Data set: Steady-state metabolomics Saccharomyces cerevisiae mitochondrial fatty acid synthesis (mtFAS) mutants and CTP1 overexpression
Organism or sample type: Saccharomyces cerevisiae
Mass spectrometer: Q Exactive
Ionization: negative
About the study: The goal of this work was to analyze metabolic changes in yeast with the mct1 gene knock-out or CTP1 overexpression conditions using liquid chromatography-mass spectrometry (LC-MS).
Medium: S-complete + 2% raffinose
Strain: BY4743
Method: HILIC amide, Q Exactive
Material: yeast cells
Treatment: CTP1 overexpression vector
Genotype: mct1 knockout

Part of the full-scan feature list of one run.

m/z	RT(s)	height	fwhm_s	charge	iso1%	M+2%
110.025	426	5.7e6	2	-	-	-
111.020	427	1.1e7	3	-	-	-
134.047	429	3.9e6	14	-	-	-
134.895	430	1.8e7	1	-	-	-
111.020	430	9.8e6	1	-	-	-
136.892	430	5.9e6	1	-	-	-
111.020	431	5.1e6	2	-	-	-
111.020	433	5.2e6	1	-	-	-
282.084	435	1.2e7	10	1	12	1
131.095	438	4.8e6	3	-	-	-
113.025	438	3.8e6	2	-	-	-
219.077	441	1.1e7	5	1	14	-
179.056	441	1.5e7	2	1	8	-
215.033	441	1.0e7	2	-	-	-
113.025	441	6.8e6	3	-	-	-
111.020	441	4.3e6	5	-	-	-
217.030	441	3.2e6	2	-	-	-
71.014	442	5.3e6	3	-	-	-
148.044	442	8.1e6	2	-	-	-
75.009	443	3.7e6	1	-	-	-
117.020	443	3.6e6	1	-	-	-
101.025	443	8.7e6	2	-	-	-
71.014	445	8.4e6	1	-	-	-
111.020	445	6.3e6	1	-	-	-
278.981	445	1.5e7	1	1	10	-
134.895	445	1.5e7	1	-	-	-
116.929	445	1.2e7	6	-	-	-
219.077	445	1.2e7	5	-	-	-
242.960	445	7.8e6	1	-	-	-
209.950	445	6.0e6	1	-	-	-
136.892	445	5.0e6	1	-	-	-
94.981	446	6.3e6	1	-	-	-
71.014	446	1.1e7	2	-	-	-
111.020	447	4.3e6	2	-	-	-
71.014	449	1.7e7	4	-	-	-
111.020	449	6.6e6	3	-	-	-
85.030	449	5.7e6	4	-	-	-
149.047	449	4.4e6	2	-	-	-
204.981	449	3.4e6	1	-	-	-
242.052	449	3.2e6	1	-	-	-
94.981	449	7.1e6	1	-	-	-
87.009	451	4.8e6	6	-	-	-
95.014	451	4.0e6	2	-	-	-
329.110	452	3.3e6	9	-	-	-
94.981	452	1.1e7	1	-	-	-
500.657	452	3.2e6	6	-	-	-
111.020	453	4.2e6	2	-	-	-
299.068	453	3.8e6	10	-	-	-
94.981	454	9.7e6	1	-	-	-
71.014	454	1.6e7	6	-	-	-
119.035	454	6.5e6	11	-	-	-
149.047	455	4.0e6	1	-	-	-
149.047	456	3.5e6	1	-	-	-
295.033	456	3.2e6	9	1	15	-
129.043	456	4.8e6	10	-	-	-
164.039	456	4.6e6	2	1	8	-
98.025	456	4.3e6	2	-	-	-
75.009	456	4.2e6	2	-	-	-
71.014	458	1.8e7	3	-	-	-
217.030	458	1.2e7	3	-	-	-
279.060	458	1.1e7	9	-	-	-
161.046	458	1.1e7	3	-	-	-
101.025	458	9.7e6	3	-	-	-
242.960	458	9.0e6	1	-	-	-
204.981	458	6.4e6	1	-	-	-
111.020	458	6.3e6	2	-	-	-
131.035	458	5.2e6	3	-	-	-
333.006	458	4.5e6	1	-	-	-
113.036	458	4.5e6	2	-	-	-
209.950	458	4.3e6	2	-	-	-
125.025	458	3.7e6	6	-	-	-
129.033	458	3.7e6	1	-	-	-
134.895	458	3.3e6	2	-	-	-
149.047	458	3.2e6	3	-	-	-
85.030	459	6.4e6	2	-	-	-
111.020	459	4.5e6	1	-	-	-
94.981	461	4.5e6	1	-	-	-
117.020	461	3.8e6	1	-	-	-
75.009	461	3.0e6	2	-	-	-
128.032	462	4.2e6	1	-	-	-
94.981	463	4.5e6	1	-	-	-
71.014	463	1.7e7	1	-	-	-
101.025	463	8.6e6	1	-	-	-
111.020	463	5.3e6	1	-	-	-
71.014	464	1.4e7	1	-	-	-
101.025	465	1.6e7	1	1	4	-
143.035	465	1.4e7	1	1	6	-
87.009	465	7.5e6	1	-	-	-
111.020	465	7.2e6	2	-	-	-
95.014	465	3.3e6	1	-	-	-
340.125	465	8.6e6	6	1	16	-
71.014	468	1.2e7	4	-	-	-
116.929	469	1.3e7	4	-	-	-
187.109	469	9.6e6	2	1	9	-
204.981	469	5.3e6	1	-	-	-
173.093	469	3.2e6	1	1	9	-
217.003	470	7.4e6	6	1	6	-
201.026	470	5.2e6	6	-	-	-
85.030	470	3.7e6	1	-	-	-
89.025	471	1.9e7	4	-	-	-
278.981	474	1.1e7	2	1	9	1
242.960	474	4.2e6	3	-	-	-
196.062	474	3.5e6	1	-	-	-
180.072	474	8.8e6	2	-	-	-
360.130	475	1.4e7	11	-	-	-
287.052	476	8.8e6	7	1	12	-
289.069	477	8.6e6	7	-	-	-
253.093	477	7.2e6	7	-	-	-
93.035	477	4.1e6	5	-	-	-
400.100	477	6.5e6	4	-	-	-
384.126	477	4.5e6	4	1	16	-
421.078	477	3.2e6	4	1	29	-
196.062	479	6.6e6	1	1	10	-
89.025	479	5.5e6	2	-	-	-
212.056	479	3.3e6	1	-	-	-
116.929	480	1.1e7	2	-	-	-
249.981	480	7.0e6	2	-	-	-
441.142	480	3.6e6	2	1	15	-
417.060	480	3.2e6	8	-	-	-
119.051	480	1.9e7	1	1	9	-
136.077	480	4.1e6	1	-	-	-
99.926	480	3.3e6	1	-	-	-
72.009	480	3.2e6	1	-	-	-
218.022	480	3.2e6	2	-	-	-
196.073	480	1.9e7	2	-	-	-
117.075	480	1.3e7	4	-	-	-
116.929	480	1.2e7	1	-	-	-
265.044	480	1.1e7	2	1	10	-
267.146	480	9.1e6	2	1	13	-
279.992	480	7.2e6	3	-	-	-
217.991	480	6.7e6	3	-	-	-
208.061	480	3.6e6	8	-	-	-
196.062	482	1.1e7	3	1	9	-
212.056	482	3.9e6	2	-	-	-
101.025	483	3.6e6	3	-	-	-
367.105	484	1.5e7	3	1	13	3
128.036	484	1.1e7	3	-	-	-
267.146	484	8.1e6	2	-	-	-
249.981	484	5.9e6	4	1	8	-
217.991	484	5.6e6	4	-	-	-
179.056	484	5.3e6	3	-	-	-
279.992	484	4.8e6	3	-	-	-
434.166	484	4.4e6	2	-	-	-
366.109	484	4.3e6	3	-	-	-
164.072	484	3.6e6	10	-	-	-
208.062	484	3.5e6	3	1	15	-
289.070	484	3.4e6	3	-	-	-
144.067	485	5.1e6	4	1	8	-
116.929	485	8.0e6	2	-	-	-
305.045	485	4.4e6	5	-	-	-
154.062	486	5.2e6	6	-	-	-
135.030	488	1.5e7	3	1	4	-
116.929	488	1.5e7	2	-	-	-
295.998	488	1.2e7	1	1	11	-
136.892	488	1.1e7	2	-	-	-
323.079	488	9.9e6	1	1	11	-
233.078	488	8.4e6	3	1	7	-
339.069	488	7.1e6	5	1	10	-
197.076	488	6.9e6	4	-	-	-
278.981	488	5.5e6	4	-	-	-
135.895	488	3.7e6	2	-	-	-
305.081	488	3.6e6	1	-	-	-
187.098	488	3.6e6	5	1	15	-
216.088	488	3.2e6	4	1	14	-
155.046	489	3.2e6	6	1	4	-
241.012	491	4.2e6	7	1	7	-
132.057	491	4.1e6	1	-	-	-
91.030	491	3.7e6	1	-	-	-
116.074	492	6.6e6	2	-	-	-
369.121	493	8.3e6	3	1	13	3
219.099	493	4.5e6	6	1	8	-
371.136	493	4.4e6	3	1	14	-
135.030	494	5.1e6	1	-	-	-
116.074	495	3.2e6	1	-	-	-
369.121	497	5.8e6	6	-	-	-
253.130	497	3.9e6	4	-	-	-
175.061	498	1.1e7	2	1	7	-
134.895	498	1.0e7	2	-	-	-
135.030	498	8.4e6	2	1	6	-
217.048	498	7.8e6	3	-	-	-
111.020	498	4.0e6	2	-	-	-
217.030	498	4.0e6	3	-	-	-
116.929	499	9.2e6	4	-	-	-
173.093	499	4.5e6	4	-	-	-
179.035	499	4.2e6	2	-	-	-
113.025	499	3.8e6	3	-	-	-
179.056	500	7.1e6	2	-	-	-
101.025	501	6.5e6	2	-	-	-
116.929	501	8.8e6	3	-	-	-
135.030	501	3.6e6	7	-	-	-
115.060	504	1.5e7	8	-	-	-
89.025	504	9.9e6	4	-	-	-
113.025	504	6.0e6	4	-	-	-
294.119	504	3.5e6	9	-	-	-
119.035	505	4.0e6	12	1	5	19
278.981	505	7.0e6	8	1	12	-
114.053	505	4.1e6	4	-	-	-
142.051	506	1.1e7	11	-	-	-
89.025	506	1.1e7	8	-	-	-
113.025	506	6.3e6	2	-	-	-
